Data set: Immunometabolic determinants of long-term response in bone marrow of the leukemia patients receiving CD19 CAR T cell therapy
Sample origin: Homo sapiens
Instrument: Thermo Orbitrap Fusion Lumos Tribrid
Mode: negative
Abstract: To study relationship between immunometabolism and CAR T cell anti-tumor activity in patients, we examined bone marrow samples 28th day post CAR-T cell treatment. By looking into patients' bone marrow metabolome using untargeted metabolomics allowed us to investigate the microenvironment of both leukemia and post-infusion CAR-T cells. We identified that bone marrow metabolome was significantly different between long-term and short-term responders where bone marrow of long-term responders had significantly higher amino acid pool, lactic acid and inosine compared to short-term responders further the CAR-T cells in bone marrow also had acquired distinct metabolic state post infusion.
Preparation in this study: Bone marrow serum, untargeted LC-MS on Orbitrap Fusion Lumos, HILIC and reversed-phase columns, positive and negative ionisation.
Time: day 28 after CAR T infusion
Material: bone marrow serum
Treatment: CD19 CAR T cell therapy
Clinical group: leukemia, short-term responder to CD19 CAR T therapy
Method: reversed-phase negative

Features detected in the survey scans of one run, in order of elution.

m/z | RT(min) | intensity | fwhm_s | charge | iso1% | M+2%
491.0148 | 9.40 | 8.0e5 | 51 | - | - | -
483.0272 | 9.40 | 6.7e5 | 51 | - | - | -
282.9811 | 9.40 | 5.6e5 | 36 | - | - | -
495.0458 | 9.40 | 4.9e5 | 52 | - | - | -
553.0501 | 9.40 | 3.9e5 | 21 | - | - | -
485.0428 | 9.40 | 3.6e5 | 33 | - | - | -
581.0057 | 9.40 | 3.2e5 | 13 | - | - | -
390.9833 | 9.40 | 2.7e5 | 17 | - | - | -
278.9877 | 9.40 | 2.6e5 | 13 | - | - | -
206.9883 | 9.40 | 2.5e5 | 5 | - | - | -
329.0228 | 9.40 | 2.5e5 | 4 | - | - | -
415.0578 | 9.40 | 2.4e5 | 7 | - | - | -
511.0207 | 9.41 | 8.1e5 | 41 | - | - | -
246.9814 | 9.42 | 2.5e5 | 22 | - | - | -
497.0429 | 9.44 | 4.1e5 | 46 | - | - | -
459.0471 | 9.44 | 3.1e5 | 69 | - | - | -
516.9928 | 9.44 | 2.7e5 | 8 | - | - | -
452.9986 | 9.45 | 9.6e5 | 37 | - | - | -
457.0113 | 9.45 | 9.3e5 | 40 | - | - | -
485.0048 | 9.45 | 9.2e5 | 40 | - | - | -
531.0270 | 9.45 | 7.1e5 | 43 | - | - | -
473.0243 | 9.45 | 6.9e5 | 55 | - | - | -
404.9989 | 9.45 | 6.8e5 | 47 | - | - | -
503.0337 | 9.45 | 5.5e5 | 51 | - | - | -
525.0368 | 9.45 | 5.1e5 | 42 | - | - | -
577.0113 | 9.45 | 4.7e5 | 36 | - | - | -
555.0283 | 9.45 | 4.5e5 | 87 | - | - | -
509.0436 | 9.45 | 4.5e5 | 91 | - | - | -
506.9892 | 9.45 | 4.5e5 | 32 | - | - | -
400.9864 | 9.45 | 4.4e5 | 48 | - | - | -
455.0338 | 9.45 | 4.4e5 | 62 | - | - | -
589.0314 | 9.45 | 4.3e5 | 69 | - | - | -
436.9866 | 9.45 | 3.8e5 | 41 | - | - | -
527.0521 | 9.45 | 3.4e5 | 35 | - | - | -
559.0021 | 9.45 | 2.5e5 | 5 | - | - | -
619.0216 | 9.45 | 2.5e5 | 6 | - | - | -
457.0490 | 9.45 | 2.3e5 | 4 | - | - | -
299.2230 | 9.46 | 4.5e5 | 2 | - | - | -
487.0403 | 9.46 | 3.9e5 | 48 | - | - | -
477.0552 | 9.46 | 2.8e5 | 9 | - | - | -
414.9835 | 9.46 | 2.8e5 | 8 | - | - | -
143.0713 | 9.46 | 2.6e5 | 7 | - | - | -
116.9957 | 9.46 | 2.4e5 | 15 | - | - | -
443.0335 | 9.47 | 4.5e5 | 61 | - | - | -
571.0407 | 9.47 | 4.4e5 | 23 | - | - | -
583.0018 | 9.47 | 2.9e5 | 11 | - | - | -
617.0247 | 9.47 | 2.9e5 | 12 | - | - | -
513.0557 | 9.47 | 2.8e5 | 11 | - | - | -
493.0495 | 9.48 | 4.5e5 | 80 | - | - | -
507.0459 | 9.48 | 3.3e5 | 37 | - | - | -
236.9792 | 9.48 | 3.2e5 | 15 | - | - | -
548.9990 | 9.48 | 2.9e5 | 11 | - | - | -
487.3279 | 9.49 | 5.3e5 | 2 | - | - | -
523.0402 | 9.49 | 4.7e5 | 52 | - | - | -
306.9824 | 9.49 | 3.0e5 | 12 | - | - | -
471.0270 | 9.50 | 6.4e5 | 51 | - | - | -
524.9988 | 9.51 | 5.0e5 | 38 | - | - | -
513.0361 | 9.52 | 5.8e5 | 51 | - | - | -
599.0347 | 9.52 | 4.1e5 | 49 | - | - | -
603.0090 | 9.52 | 3.9e5 | 10 | - | - | -
537.0378 | 9.52 | 3.8e5 | 80 | - | - | -
591.0278 | 9.52 | 3.2e5 | 57 | - | - | -
538.9959 | 9.52 | 3.2e5 | 24 | - | - | -
265.0100 | 9.52 | 3.0e5 | 6 | - | - | -
438.9832 | 9.52 | 2.9e5 | 17 | - | - | -
536.9991 | 9.52 | 2.9e5 | 8 | - | - | -
121.0444 | 9.52 | 2.5e5 | 6 | - | - | -
591.3546 | 9.53 | 6.3e5 | 4 | - | - | -
482.9892 | 9.53 | 4.2e5 | 39 | - | - | -
515.0336 | 9.54 | 5.3e5 | 55 | - | - | -
489.0369 | 9.54 | 5.0e5 | 58 | - | - | -
494.9893 | 9.54 | 3.2e5 | 29 | - | - | -
591.0482 | 9.54 | 2.7e5 | 8 | - | - | -
553.0310 | 9.56 | 3.9e5 | 59 | - | - | -
479.3381 | 9.57 | 7.9e5 | 2 | - | - | -
313.2387 | 9.57 | 3.2e5 | 18 | - | - | -
173.9262 | 9.57 | 2.3e5 | 2 | - | - | -
475.0398 | 9.58 | 4.4e5 | 52 | - | - | -
583.0215 | 9.58 | 2.6e5 | 6 | - | - | -
535.0400 | 9.59 | 4.4e5 | 33 | - | - | -
547.0410 | 9.59 | 3.6e5 | 56 | - | - | -
450.9831 | 9.61 | 3.7e5 | 28 | - | - | -
257.0032 | 9.61 | 2.4e5 | 12 | - | - | -
315.2543 | 9.62 | 1.4e6 | 2 | - | - | -
242.9866 | 9.62 | 6.4e5 | 60 | - | - | -
519.0084 | 9.62 | 5.1e5 | 45 | - | - | -
535.0018 | 9.62 | 5.0e5 | 41 | - | - | -
527.3554 | 9.62 | 4.6e5 | 14 | - | - | -
422.9899 | 9.62 | 4.4e5 | 62 | - | - | -
390.9824 | 9.62 | 3.7e5 | 15 | - | - | -
555.0468 | 9.62 | 3.1e5 | 27 | - | - | -
517.0489 | 9.62 | 2.6e5 | 15 | - | - | -
328.9039 | 9.62 | 2.6e5 | 13 | - | - | -
265.0101 | 9.62 | 2.4e5 | 5 | - | - | -
205.0092 | 9.62 | 2.3e5 | 4 | - | - | -
487.3278 | 9.63 | 9.7e5 | 3 | - | - | -
719.5353 | 9.63 | 6.5e5 | 60 | - | - | -
466.3305 | 9.63 | 5.3e5 | 15 | - | - | -
470.9890 | 9.63 | 5.1e5 | 30 | - | - | -
514.9955 | 9.63 | 4.4e5 | 53 | - | - | -
492.9926 | 9.63 | 3.7e5 | 40 | - | - | -
504.9925 | 9.63 | 3.2e5 | 44 | - | - | -
605.0254 | 9.63 | 2.6e5 | 4 | - | - | -
487.0018 | 9.64 | 6.7e5 | 48 | - | - | -
248.9960 | 9.64 | 5.8e5 | 84 | - | - | -
502.9954 | 9.64 | 5.8e5 | 38 | - | - | -
533.0244 | 9.64 | 5.2e5 | 56 | - | - | -
571.0211 | 9.64 | 4.1e5 | 56 | - | - | -
563.0534 | 9.64 | 3.4e5 | 30 | - | - | -
575.0346 | 9.64 | 3.3e5 | 38 | - | - | -
462.9830 | 9.64 | 2.9e5 | 9 | - | - | -
550.9956 | 9.64 | 2.8e5 | 5 | - | - | -
527.1940 | 9.65 | 1.2e6 | 2 | - | - | -
512.2996 | 9.65 | 1.1e6 | 4 | - | - | -
545.0431 | 9.65 | 4.9e5 | 58 | - | - | -
567.0078 | 9.65 | 3.8e5 | 57 | - | - | -
497.0611 | 9.65 | 3.4e5 | 36 | - | - | -
378.9822 | 9.65 | 2.6e5 | 5 | - | - | -
531.0466 | 9.66 | 3.8e5 | 41 | - | - | -
143.0714 | 9.66 | 2.5e5 | 4 | - | - | -
525.0559 | 9.67 | 3.8e5 | 40 | - | - | -
587.0348 | 9.67 | 3.0e5 | 8 | - | - | -
553.0498 | 9.67 | 3.0e5 | 7 | - | - | -
560.9984 | 9.67 | 2.1e5 | 4 | - | - | -
380.2571 | 9.68 | 5.6e5 | 2 | - | - | -
435.3120 | 9.68 | 4.5e5 | 2 | - | - | -
526.9956 | 9.68 | 3.7e5 | 44 | - | - | -
450.2611 | 9.69 | 8.2e5 | 5 | - | - | -
595.0405 | 9.69 | 2.7e5 | 12 | - | - | -
458.9893 | 9.70 | 4.3e5 | 53 | - | - | -
209.0038 | 9.70 | 3.0e5 | 18 | - | - | -
654.3034 | 9.71 | 8.5e5 | 3 | - | - | -
347.1629 | 9.71 | 8.4e5 | 6 | - | - | -
178.2963 | 9.71 | 7.7e5 | 30 | - | - | -
576.2866 | 9.71 | 5.5e5 | 2 | - | - | -
658.2466 | 9.71 | 5.4e5 | 2 | - | - | -
192.9894 | 9.71 | 3.0e5 | 6 | - | - | -
402.9831 | 9.71 | 2.5e5 | 5 | - | - | -
638.3319 | 9.72 | 8.3e5 | 3 | - | - | -
816.5321 | 9.72 | 3.4e5 | 17 | - | - | -
688.5486 | 9.73 | 2.5e5 | 6 | - | - | -
545.0627 | 9.73 | 2.4e5 | 12 | - | - | -
557.0050 | 9.74 | 3.5e5 | 23 | - | - | -
720.5386 | 9.74 | 3.1e5 | 35 | - | - | -
593.0245 | 9.74 | 3.0e5 | 15 | - | - | -
516.9926 | 9.74 | 2.9e5 | 4 | - | - | -
143.0713 | 9.74 | 2.9e5 | 3 | - | - | -
339.2000 | 9.75 | 6.4e5 | 41 | - | - | -
173.9262 | 9.75 | 2.8e5 | 9 | - | - | -
299.2230 | 9.75 | 2.6e5 | 3 | - | - | -
459.0461 | 9.75 | 2.6e5 | 9 | - | - | -
323.2229 | 9.75 | 2.5e5 | 3 | - | - | -
501.2819 | 9.76 | 1.3e6 | 3 | - | - | -
333.2052 | 9.76 | 6.7e5 | 2 | - | - | -
589.0116 | 9.76 | 3.0e5 | 4 | - | - | -
475.3068 | 9.77 | 1.0e6 | 2 | - | - | -
283.0797 | 9.78 | 8.7e5 | 3 | - | - | -
551.3052 | 9.78 | 5.0e5 | 7 | - | - | -
547.0017 | 9.78 | 4.5e5 | 46 | - | - | -
551.0151 | 9.78 | 4.0e5 | 82 | - | - | -
414.9830 | 9.78 | 2.6e5 | 21 | - | - | -
624.2045 | 9.79 | 1.0e6 | 2 | - | - | -
581.0443 | 9.79 | 4.5e5 | 51 | - | - | -
580.2870 | 9.79 | 4.4e5 | 4 | - | - | -
573.0373 | 9.79 | 3.5e5 | 39 | - | - | -
557.0435 | 9.79 | 3.4e5 | 26 | - | - | -
575.0534 | 9.79 | 3.3e5 | 52 | - | - | -
426.9831 | 9.79 | 3.1e5 | 25 | - | - | -
531.0465 | 9.79 | 3.1e5 | 12 | - | - | -
529.0674 | 9.79 | 2.9e5 | 27 | - | - | -
192.9894 | 9.79 | 2.8e5 | 15 | - | - | -
340.9852 | 9.79 | 2.6e5 | 33 | - | - | -
436.9862 | 9.79 | 2.6e5 | 10 | - | - | -
577.0496 | 9.80 | 2.9e5 | 5 | - | - | -
479.3379 | 9.82 | 4.3e5 | 4 | - | - | -
587.0349 | 9.82 | 3.1e5 | 12 | - | - | -
295.2279 | 9.83 | 1.3e6 | 3 | - | - | -
538.9956 | 9.83 | 2.6e5 | 5 | - | - | -
600.2041 | 9.85 | 1.1e6 | 2 | - | - | -
571.0405 | 9.85 | 3.5e5 | 31 | - | - | -
474.9636 | 9.85 | 3.5e5 | 5 | - | - | -
556.3256 | 9.86 | 1.2e6 | 4 | - | - | -
383.2802 | 9.86 | 4.7e5 | 6 | - | - | -
774.5852 | 9.86 | 3.0e5 | 38 | - | - | -
506.9892 | 9.86 | 3.0e5 | 4 | - | - | -
607.0219 | 9.86 | 2.8e5 | 9 | - | - | -
257.0033 | 9.86 | 2.6e5 | 5 | - | - | -
307.0187 | 9.86 | 2.4e5 | 9 | - | - | -
625.2085 | 9.88 | 9.5e5 | 3 | - | - | -
624.2095 | 9.88 | 9.3e5 | 2 | - | - | -
647.1903 | 9.88 | 5.9e5 | 2 | - | - | -
331.0199 | 9.88 | 2.6e5 | 6 | - | - | -
555.0468 | 9.88 | 2.4e5 | 4 | - | - | -
178.2993 | 9.89 | 6.4e5 | 6 | - | - | -
553.3711 | 9.89 | 2.9e5 | 14 | - | - | -
221.1547 | 9.90 | 1.2e6 | 3 | - | - | -
770.5710 | 9.90 | 4.1e5 | 65 | - | - | -
575.0340 | 9.90 | 3.1e5 | 9 | - | - | -
553.0499 | 9.90 | 3.0e5 | 7 | - | - | -
423.0270 | 9.90 | 2.8e5 | 9 | - | - | -
557.0051 | 9.90 | 2.8e5 | 26 | - | - | -
541.0501 | 9.90 | 2.6e5 | 3 | - | - | -
536.9987 | 9.90 | 2.4e5 | 7 | - | - | -
687.5448 | 9.91 | 6.0e5 | 50 | - | - | -
857.6101 | 9.91 | 4.3e5 | 81 | - | - | -
742.5393 | 9.91 | 3.7e5 | 61 | - | - | -
627.0291 | 9.91 | 2.9e5 | 4 | - | - | -
186.9988 | 9.91 | 2.1e5 | 7 | - | - | -
552.3674 | 9.92 | 9.9e5 | 15 | - | - | -
492.3461 | 9.92 | 3.4e5 | 9 | - | - | -
872.5628 | 9.92 | 2.6e5 | 18 | - | - | -
894.5479 | 9.94 | 5.6e5 | 47 | - | - | -
525.0559 | 9.94 | 2.6e5 | 5 | - | - | -
775.5330 | 9.94 | 2.5e5 | 12 | - | - | -
516.9927 | 9.94 | 2.5e5 | 10 | - | - | -
130.9925 | 9.94 | 2.4e5 | 5 | - | - | -
790.5409 | 9.94 | 2.0e5 | 6 | - | - | -
492.9925 | 9.95 | 2.2e5 | 2 | - | - | -
372.1429 | 9.96 | 4.4e5 | 49 | - | - | -
621.0378 | 9.96 | 2.6e5 | 13 | - | - | -
205.0092 | 9.96 | 2.3e5 | 13 | - | - | -
102.9335 | 9.97 | 6.0e5 | 94 | - | - | -
876.5760 | 9.97 | 4.7e5 | 48 | - | - | -
855.6598 | 9.97 | 4.6e5 | 48 | - | - | -
129.9363 | 9.97 | 3.3e5 | 44 | - | - | -
773.5820 | 9.98 | 6.5e5 | 45 | - | - | -
437.0554 | 9.98 | 5.2e5 | 11 | - | - | -
192.9288 | 9.99 | 1.1e6 | 98 | - | - | -
509.3448 | 9.99 | 3.1e5 | 10 | - | - | -
606.3030 | 9.99 | 2.8e5 | 2 | - | - | -
733.5504 | 9.99 | 2.5e5 | 6 | - | - | -
855.5944 | 10.00 | 8.0e5 | 51 | - | - | -
419.3021 | 10.00 | 7.8e5 | 2 | - | - | -
118.9269 | 10.00 | 4.1e5 | 103 | - | - | -
749.5727 | 10.00 | 3.9e5 | 44 | - | - | -
788.5448 | 10.00 | 3.2e5 | 22 | - | - | -
603.0473 | 10.00 | 2.4e5 | 5 | - | - | -
306.9824 | 10.00 | 1.9e5 | 4 | - | - | -
832.6019 | 10.01 | 1.2e6 | 69 | - | - | -
297.2437 | 10.01 | 8.4e5 | 4 | - | - | -
528.2639 | 10.01 | 8.3e5 | 22 | - | - | -
573.0371 | 10.01 | 3.1e5 | 9 | - | - | -
570.3685 | 10.01 | 2.7e5 | 8 | - | - | -
246.9813 | 10.01 | 2.6e5 | 6 | - | - | -
595.0405 | 10.01 | 2.4e5 | 4 | - | - | -
744.5551 | 10.02 | 6.1e5 | 49 | - | - | -
148.9188 | 10.02 | 4.0e5 | 80 | - | - | -
349.2384 | 10.03 | 4.8e5 | 4 | - | - | -
325.2386 | 10.03 | 4.7e5 | 8 | - | - | -
895.5512 | 10.03 | 2.9e5 | 21 | - | - | -
771.5717 | 10.03 | 2.9e5 | 22 | - | - | -
443.0337 | 10.03 | 2.1e5 | 5 | - | - | -
313.2388 | 10.04 | 8.1e5 | 5 | - | - | -
680.3188 | 10.04 | 6.7e5 | 4 | - | - | -
602.3030 | 10.04 | 4.0e5 | 3 | - | - | -
531.0466 | 10.04 | 2.6e5 | 2 | - | - | -
609.0183 | 10.04 | 2.1e5 | 4 | - | - | -
194.9243 | 10.05 | 4.4e5 | 65 | - | - | -
761.2614 | 10.05 | 3.2e5 | 2 | - | - | -
760.2618 | 10.05 | 2.8e5 | 2 | - | - | -
481.3537 | 10.06 | 8.2e5 | 3 | - | - | -
251.0958 | 10.06 | 3.0e5 | 7 | - | - | -
483.3692 | 10.07 | 6.1e5 | 4 | - | - | -
975.4910 | 10.07 | 4.5e5 | 22 | 1 | 66 | -
685.5296 | 10.07 | 4.2e5 | 59 | - | - | -
148.9390 | 10.07 | 3.4e5 | 39 | - | - | -
477.3225 | 10.07 | 3.3e5 | 5 | - | - | -
617.0252 | 10.07 | 3.2e5 | 7 | - | - | -
803.5641 | 10.08 | 1.3e6 | 74 | - | - | -
766.5397 | 10.08 | 1.2e6 | 76 | 1 | 51 | -
774.5297 | 10.08 | 5.0e5 | 40 | - | - | -
261.9140 | 10.08 | 4.5e5 | 44 | - | - | -
740.5245 | 10.08 | 4.2e5 | 60 | 1 | 56 | -
453.3224 | 10.08 | 3.7e5 | 5 | - | - | -
524.9988 | 10.08 | 3.0e5 | 26 | - | - | -
877.5790 | 10.08 | 2.7e5 | 16 | - | - | -
104.9290 | 10.08 | 2.7e5 | 12 | - | - | -
366.9831 | 10.08 | 2.5e5 | 17 | - | - | -
331.0198 | 10.08 | 2.5e5 | 7 | - | - | -
422.9902 | 10.08 | 2.2e5 | 5 | - | - | -
367.1584 | 10.09 | 1.2e6 | 12 | 1 | 23 | -
856.6057 | 10.09 | 9.2e5 | 78 | - | - | -
437.3277 | 10.09 | 3.8e5 | 5 | - | - | -
343.8531 | 10.09 | 3.7e5 | 23 | - | - | -
898.4913 | 10.09 | 3.4e5 | 33 | - | - | -
529.2668 | 10.09 | 3.1e5 | 11 | - | - | -
316.9862 | 10.09 | 3.0e5 | 4 | - | - | -
775.5955 | 10.09 | 2.9e5 | 21 | - | - | -
410.9897 | 10.09 | 2.6e5 | 9 | - | - | -
257.0038 | 10.09 | 2.5e5 | 24 | - | - | -
579.0079 | 10.09 | 2.3e5 | 9 | - | - | -
342.8551 | 10.10 | 8.3e5 | 29 | - | - | -
173.9262 | 10.10 | 2.4e5 | 8 | - | - | -
653.0435 | 10.10 | 2.3e5 | 5 | - | - | -
541.0505 | 10.10 | 2.2e5 | 8 | - | - | -
279.2328 | 10.11 | 5.4e5 | 4 | - | - | -
197.0031 | 10.11 | 2.5e5 | 6 | - | - | -
521.0434 | 10.11 | 2.4e5 | 8 | - | - | -
632.3189 | 10.12 | 8.6e5 | 5 | - | - | -
636.2618 | 10.12 | 4.9e5 | 4 | - | - | -
285.1260 | 10.12 | 4.7e5 | 14 | - | - | -
581.0445 | 10.12 | 2.8e5 | 10 | - | - | -
714.2604 | 10.12 | 2.5e5 | 2 | - | - | -
587.0352 | 10.12 | 2.2e5 | 7 | - | - | -
526.2940 | 10.13 | 8.7e5 | 2 | - | - | -
363.2542 | 10.13 | 7.2e5 | 3 | - | - | -
319.2644 | 10.13 | 7.0e5 | 3 | - | - | -
206.9884 | 10.14 | 2.5e5 | 5 | - | - | -
424.9869 | 10.14 | 2.3e5 | 12 | - | - | -
801.5486 | 10.15 | 1.0e6 | 75 | - | - | -
578.3023 | 10.15 | 9.1e5 | 4 | - | - | -
737.2618 | 10.15 | 8.6e5 | 4 | 1 | 59 | -
660.2620 | 10.15 | 7.5e5 | 4 | - | - | -
736.2621 | 10.15 | 7.1e5 | 4 | - | - | -
829.5738 | 10.15 | 7.1e5 | 43 | - | - | -
661.0307 | 10.15 | 3.2e5 | 11 | - | - | -
580.3003 | 10.15 | 3.1e5 | 3 | - | - | -
449.0433 | 10.15 | 3.0e5 | 10 | - | - | -
303.2332 | 10.15 | 2.9e5 | 2 | - | - | -
192.9894 | 10.15 | 2.6e5 | 11 | - | - | -
575.0341 | 10.15 | 2.3e5 | 5 | - | - | -
625.0500 | 10.16 | 3.4e5 | 17 | - | - | -
421.0297 | 10.16 | 2.4e5 | 5 | - | - | -
339.2541 | 10.17 | 9.7e5 | 4 | - | - | -
880.6072 | 10.17 | 2.8e5 | 21 | - | - | -
495.0459 | 10.17 | 2.4e5 | 11 | - | - | -
599.0145 | 10.17 | 2.4e5 | 7 | - | - | -
435.3120 | 10.19 | 3.1e5 | 4 | - | - | -
974.4910 | 10.19 | 3.1e5 | 21 | - | - | -
790.5407 | 10.19 | 2.7e5 | 8 | - | - | -
597.3052 | 10.19 | 2.7e5 | 28 | - | - | -
193.9267 | 10.20 | 1.2e6 | 40 | - | - | -
824.5455 | 10.20 | 1.2e6 | 71 | 1 | 54 | -
746.5547 | 10.20 | 9.9e5 | 45 | - | - | -
146.9234 | 10.20 | 9.3e5 | 91 | - | - | -
341.8574 | 10.20 | 8.2e5 | 23 | - | - | -
520.2657 | 10.20 | 7.2e5 | 3 | - | - | -
391.8398 | 10.20 | 5.6e5 | 23 | - | - | -
816.5323 | 10.20 | 4.3e5 | 22 | - | - | -
555.2026 | 10.20 | 3.7e5 | 2 | - | - | -
340.8595 | 10.21 | 6.4e5 | 25 | - | - | -
833.6073 | 10.21 | 4.0e5 | 64 | - | - | -
331.0199 | 10.21 | 3.0e5 | 14 | - | - | -
627.0283 | 10.21 | 2.9e5 | 6 | - | - | -
393.8356 | 10.21 | 2.8e5 | 18 | - | - | -
116.9209 | 10.21 | 2.7e5 | 11 | - | - | -
164.9969 | 10.21 | 2.6e5 | 6 | - | - | -
976.4915 | 10.21 | 2.5e5 | 3 | - | - | -
101.9337 | 10.21 | 2.4e5 | 7 | - | - | -
575.0532 | 10.22 | 2.7e5 | 10 | - | - | -
464.3466 | 10.22 | 2.6e5 | 4 | - | - | -
409.0301 | 10.22 | 2.4e5 | 9 | - | - | -
571.0407 | 10.22 | 2.0e5 | 2 | - | - | -
178.2969 | 10.23 | 6.8e5 | 21 | - | - | -
597.0555 | 10.23 | 3.5e5 | 50 | - | - | -
375.0259 | 10.23 | 2.3e5 | 19 | - | - | -
194.9882 | 10.24 | 2.1e5 | 9 | - | - | -
439.3434 | 10.25 | 7.4e5 | 4 | - | - | -
734.2445 | 10.25 | 3.8e5 | 6 | - | - | -
519.2602 | 10.26 | 4.2e5 | 3 | - | - | -
619.0212 | 10.26 | 2.6e5 | 12 | - | - | -
735.2430 | 10.27 | 5.0e5 | 9 | 1 | 58 | -
607.0221 | 10.27 | 2.9e5 | 33 | - | - | -
607.2341 | 10.27 | 2.8e5 | 5 | - | - | -
279.2328 | 10.28 | 1.3e6 | 5 | 1 | 21 | -
667.2554 | 10.28 | 8.2e5 | 7 | 1 | 38 | -
505.2575 | 10.28 | 6.1e5 | 5 | - | - | -
664.2572 | 10.28 | 4.6e5 | 6 | - | - | -
1151.6511 | 10.28 | 4.4e5 | 5 | - | - | -
1345.8928 | 10.28 | 4.2e5 | 6 | 1 | 71 | -
666.2575 | 10.28 | 4.0e5 | 5 | - | - | -
608.3577 | 10.28 | 3.3e5 | 5 | - | - | -
830.5010 | 10.28 | 3.0e5 | 5 | - | - | -
190.9936 | 10.28 | 3.0e5 | 5 | - | - | -
525.0371 | 10.28 | 2.9e5 | 16 | - | - | -
141.0826 | 10.28 | 2.8e5 | 3 | - | - | -
700.3064 | 10.28 | 2.7e5 | 5 | - | - | -
647.0519 | 10.28 | 2.5e5 | 6 | - | - | -
581.0445 | 10.28 | 2.5e5 | 5 | - | - | -
816.1846 | 10.29 | 2.9e5 | 5 | - | - | -
627.0290 | 10.29 | 2.9e5 | 3 | - | - | -
458.9897 | 10.29 | 2.8e5 | 21 | - | - | -
391.0202 | 10.29 | 2.7e5 | 26 | - | - | -
559.0027 | 10.29 | 2.6e5 | 5 | - | - | -
186.9988 | 10.29 | 2.4e5 | 5 | - | - | -
443.0337 | 10.30 | 2.6e5 | 7 | - | - | -
526.9958 | 10.30 | 2.5e5 | 12 | - | - | -
466.2938 | 10.31 | 5.5e5 | 7 | - | - | -
435.3121 | 10.31 | 5.5e5 | 10 | - | - | -
364.9858 | 10.31 | 2.1e5 | 4 | - | - | -
437.3277 | 10.32 | 5.0e5 | 10 | - | - | -
535.4007 | 10.32 | 4.0e5 | 4 | - | - | -
204.9893 | 10.32 | 2.6e5 | 4 | - | - | -
465.2860 | 10.34 | 6.2e5 | 3 | - | - | -
439.3431 | 10.34 | 2.4e5 | 3 | - | - | -
997.6271 | 10.35 | 1.0e6 | 3 | 1 | 51 | -
546.2817 | 10.35 | 7.8e5 | 3 | - | - | -
554.3256 | 10.35 | 3.3e5 | 3 | - | - | -
1001.6582 | 10.35 | 3.1e5 | 2 | - | - | -
557.0057 | 10.35 | 2.3e5 | 4 | - | - | -
